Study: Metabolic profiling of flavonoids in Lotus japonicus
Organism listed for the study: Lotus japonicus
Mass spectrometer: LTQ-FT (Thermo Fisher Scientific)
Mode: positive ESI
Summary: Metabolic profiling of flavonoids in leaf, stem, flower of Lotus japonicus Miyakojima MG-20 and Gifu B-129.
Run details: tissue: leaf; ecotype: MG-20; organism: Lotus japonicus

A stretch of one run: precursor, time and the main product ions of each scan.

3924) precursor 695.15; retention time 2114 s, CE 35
mass	256.92	285.00	286.06	447.00	448.01	497.04	515.01	515.92	532.95	533.96	608.98	609.70	609.96	650.98	651.19	654.67	662.77	663.06	664.06	676.96	677.74	677.95	683.41
abundance	4	100	15	91	22	3	8	2	78	15	16	3	5	3	3	3	4	2	3	4	2	2	3

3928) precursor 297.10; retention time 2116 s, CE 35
mass	146.99	148.00	164.92	279.01
abundance	100	3	6	22

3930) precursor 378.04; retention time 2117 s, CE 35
mass	307.88	308.88	309.86	310.86
abundance	5	14	100	12

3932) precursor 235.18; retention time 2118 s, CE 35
mass	85.94	86.95
abundance	100	4

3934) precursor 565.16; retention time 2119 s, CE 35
mass	286.98	419.00	433.00	433.92
abundance	10	5	100	9

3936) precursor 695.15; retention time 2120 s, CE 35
mass	284.99	285.99	446.88	447.08	448.09	514.91	532.96	533.97	608.78
abundance	100	13	14	15	3	2	79	17	2

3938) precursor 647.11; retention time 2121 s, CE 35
mass	350.95	382.01	382.17	439.89	448.12	451.71	454.81	454.98	464.59	464.88	468.78	478.91	479.09	482.79	495.74	496.85	497.81	509.55	513.76	514.72	515.81	516.10	548.78	549.00	572.99	581.55	603.18	609.94	610.78	611.69	611.97	627.82	628.82	629.81
abundance	8	2	2	3	2	3	5	4	4	6	2	3	4	8	4	14	3	4	29	21	3	5	2	2	3	2	6	3	29	4	4	14	100	15

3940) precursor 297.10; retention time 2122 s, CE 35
mass	146.90	147.93	164.96	279.00
abundance	100	2	5	21

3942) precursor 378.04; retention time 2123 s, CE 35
mass	307.86	308.86	309.86	310.85
abundance	4	15	100	14

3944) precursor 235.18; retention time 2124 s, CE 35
mass	85.91	86.95	215.95
abundance	100	6	3

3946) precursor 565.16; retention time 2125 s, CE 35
mass	287.00	418.94	432.95	433.91
abundance	13	5	100	9

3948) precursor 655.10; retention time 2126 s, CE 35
mass	271.14	340.97	358.91	359.92	444.82	454.90	462.86	472.70	472.95	476.55	476.85	479.08	487.01	490.80	504.83	522.74	555.16	555.55	556.08	600.78	601.00	618.20	618.78	619.46	619.82	635.80	636.82	637.82
abundance	2	3	18	3	3	3	4	6	6	3	4	4	5	9	15	9	7	5	2	3	2	4	53	3	8	4	100	12

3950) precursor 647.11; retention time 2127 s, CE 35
mass	332.91	350.93	382.01	382.20	436.70	436.96	451.83	454.78	464.67	464.90	468.79	471.04	478.94	482.80	482.99	495.87	496.79	497.85	513.14	513.81	514.78	548.54	549.00	572.50	592.72	599.03	600.08	603.19	610.07	610.77	611.68	611.91	627.18	627.93	628.83	629.87
abundance	3	11	3	3	3	2	6	3	7	7	4	4	4	9	9	4	18	5	6	36	24	3	3	3	3	3	3	4	4	31	5	4	6	14	100	13

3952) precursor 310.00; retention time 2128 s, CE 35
mass	174.64	174.93	176.88	179.97	181.00	201.86	202.73	202.98	203.85	207.91	209.05	209.82	210.89	211.05	217.94	218.96	224.88	239.92	241.85	243.95	244.97	245.99	246.92	265.83	266.81	267.83	268.82	280.86	281.90	282.89	283.73	283.89
abundance	3	6	7	4	3	14	4	5	25	6	9	5	4	3	3	2	2	6	2	30	19	77	18	5	7	62	7	12	100	16	2	2

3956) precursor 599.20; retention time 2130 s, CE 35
mass	303.04	460.95	478.88	485.00	514.84	526.94	544.79	545.04	563.00	563.96	580.96	581.93
abundance	2	27	8	5	4	9	8	8	100	6	82	6

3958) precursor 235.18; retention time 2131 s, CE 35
mass	85.95	86.94
abundance	100	5

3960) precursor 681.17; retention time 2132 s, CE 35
mass	287.01	288.01	328.95	432.91	433.92	517.04	534.96	535.93	662.03	662.91	663.20
abundance	100	15	2	87	18	3	18	5	2	3	3

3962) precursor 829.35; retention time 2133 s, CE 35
mass	614.18	615.23	635.15	636.13	640.14	641.18	657.82	658.14	667.01	667.16	672.07	672.63	673.13	778.95	779.27	780.25	785.09	792.97	793.25	797.15	798.12	810.82	811.03	811.27
abundance	12	3	8	3	11	6	2	2	3	3	21	3	8	3	4	3	2	2	3	100	33	3	3	3

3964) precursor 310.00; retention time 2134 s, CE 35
mass	174.91	175.86	176.84	179.87	181.99	186.87	201.89	202.94	203.92	207.95	208.96	209.98	211.05	224.64	224.86	239.88	243.93	245.00	246.00	247.00	250.98	265.74	265.97	266.85	267.82	268.87	279.01	281.00	281.93	282.95
abundance	5	3	7	2	2	3	13	5	26	5	8	5	3	3	3	5	31	21	69	18	3	3	2	7	65	6	10	14	100	13

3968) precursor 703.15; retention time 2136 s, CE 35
mass	454.97	513.05	513.89	514.13	557.00	558.04	559.06	617.09	658.93	659.94
abundance	2	16	3	4	100	27	5	3	7	2

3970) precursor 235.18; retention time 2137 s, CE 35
mass	85.92	86.92
abundance	100	4

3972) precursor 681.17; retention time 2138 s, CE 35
mass	286.99	287.99	329.07	432.97	433.96	517.05	534.88	535.92
abundance	100	13	2	67	15	3	14	3

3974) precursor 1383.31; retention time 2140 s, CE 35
mass	513.00	557.01	703.05	703.80	704.09
abundance	3	11	100	6	9

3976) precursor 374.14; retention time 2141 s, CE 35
mass	126.87	144.91	156.96	170.72	171.02	174.91	181.03	188.91	194.82	195.08	198.97	212.81	216.95	217.99	230.87	234.64	235.02	248.01	248.91	265.53	265.88	271.05	273.00	302.92	303.26	304.08	320.85	321.61	321.86	329.01	338.86	339.82	340.16	352.37	352.91	356.14
abundance	30	3	6	4	6	6	3	7	8	7	8	5	17	3	22	3	7	9	15	3	9	12	3	11	3	3	39	6	6	3	100	12	5	6	8	3

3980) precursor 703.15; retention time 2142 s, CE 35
mass	513.08	514.04	557.05	558.00	559.10	617.02	658.96	659.89
abundance	16	5	100	25	5	5	7	2

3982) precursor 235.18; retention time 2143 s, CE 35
mass	85.95	86.91
abundance	100	7

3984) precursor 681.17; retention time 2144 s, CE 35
mass	287.00	288.03	329.12	432.86	433.91	516.96	534.96	535.96
abundance	100	11	2	76	15	4	17	3

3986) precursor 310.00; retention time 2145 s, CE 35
mass	174.92	175.83	176.85	179.98	201.91	202.91	203.93	204.94	207.96	208.97	210.05	210.92	211.16	215.92	217.86	224.84	239.73	240.00	243.95	244.95	246.00	247.00	253.00	265.85	266.84	267.17	267.88	268.86	279.09	279.84	281.00	281.91	282.96
abundance	8	2	7	4	10	5	26	3	5	8	4	5	3	3	2	3	2	3	31	20	67	21	3	4	7	3	56	7	6	2	12	100	16

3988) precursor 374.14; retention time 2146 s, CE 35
mass	108.90	126.95	129.00	144.91	157.05	168.92	171.01	174.90	188.81	189.08	194.81	198.96	199.85	212.83	212.99	216.90	217.90	230.82	231.80	232.86	234.92	245.04	247.99	248.92	265.64	265.98	271.04	302.96	303.91	320.76	321.75	338.81	339.83	342.89	355.08	357.03
abundance	2	32	3	3	6	3	8	6	4	3	12	9	3	3	3	26	4	22	3	2	9	3	8	18	3	9	3	14	6	34	6	100	22	2	3	3

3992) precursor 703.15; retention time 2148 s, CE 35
mass	427.16	455.02	513.00	514.04	557.01	558.05	559.00	616.93	617.18	618.10	658.99	660.01
abundance	2	2	17	6	100	27	8	4	4	2	9	2

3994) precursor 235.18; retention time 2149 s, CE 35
mass	85.91	86.95
abundance	100	5

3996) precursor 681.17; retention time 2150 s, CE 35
mass	286.96	287.99	328.91	432.95	433.95	516.87	517.08	534.95	535.93
abundance	100	15	4	91	17	2	2	16	4

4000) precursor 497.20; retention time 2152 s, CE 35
mass	244.77	244.97	288.98	290.04	411.09	412.23	424.87	435.08	436.16	453.19	454.10	479.11	479.89	480.11
abundance	2	4	26	3	16	3	3	8	3	100	24	22	4	4

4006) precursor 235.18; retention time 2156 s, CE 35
mass	85.91	86.91
abundance	100	5

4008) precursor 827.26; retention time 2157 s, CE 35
mass	271.04	272.08	286.96	417.00	417.99	432.97	594.87	615.11	647.10	649.16	680.90	801.27	809.04	810.08
abundance	10	3	100	6	3	100	5	2	4	4	5	2	16	2

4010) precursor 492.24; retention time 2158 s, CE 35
mass	173.04	175.09	191.07	209.01	210.05	227.01	230.87	231.09	257.05	328.94	353.08	378.02	402.86	403.08	417.54	420.93	421.18	438.30	438.96	446.58	452.16	453.33	454.95	456.83	457.64	457.93	466.20	466.74	473.92	474.13	474.94	475.36	482.05	482.53	482.81	483.33
abundance	25	5	49	100	4	32	4	4	10	4	7	5	5	4	4	11	7	9	41	4	4	4	4	69	5	6	5	4	10	11	15	5	29	15	5	6

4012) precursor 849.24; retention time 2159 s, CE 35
mass	417.10	418.16	703.06	704.09	705.07	830.14
abundance	21	4	100	34	8	2

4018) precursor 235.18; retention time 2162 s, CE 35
mass	85.92	86.93
abundance	100	5

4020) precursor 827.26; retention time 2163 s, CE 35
mass	287.00	432.88	449.04	594.82	649.14	680.77	680.96	809.09
abundance	97	100	2	2	3	3	3	3

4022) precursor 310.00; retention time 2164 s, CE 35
mass	174.05	174.92	176.90	180.04	201.91	202.91	203.96	204.93	207.95	208.88	209.09	210.01	211.06	224.94	239.65	239.89	243.98	245.01	246.00	247.00	247.96	266.82	266.99	267.83	268.95	280.96	281.90	282.90	290.97	292.01
abundance	2	4	8	3	12	4	17	2	5	6	7	6	5	2	2	2	27	20	63	17	3	6	6	56	4	11	100	14	8	3
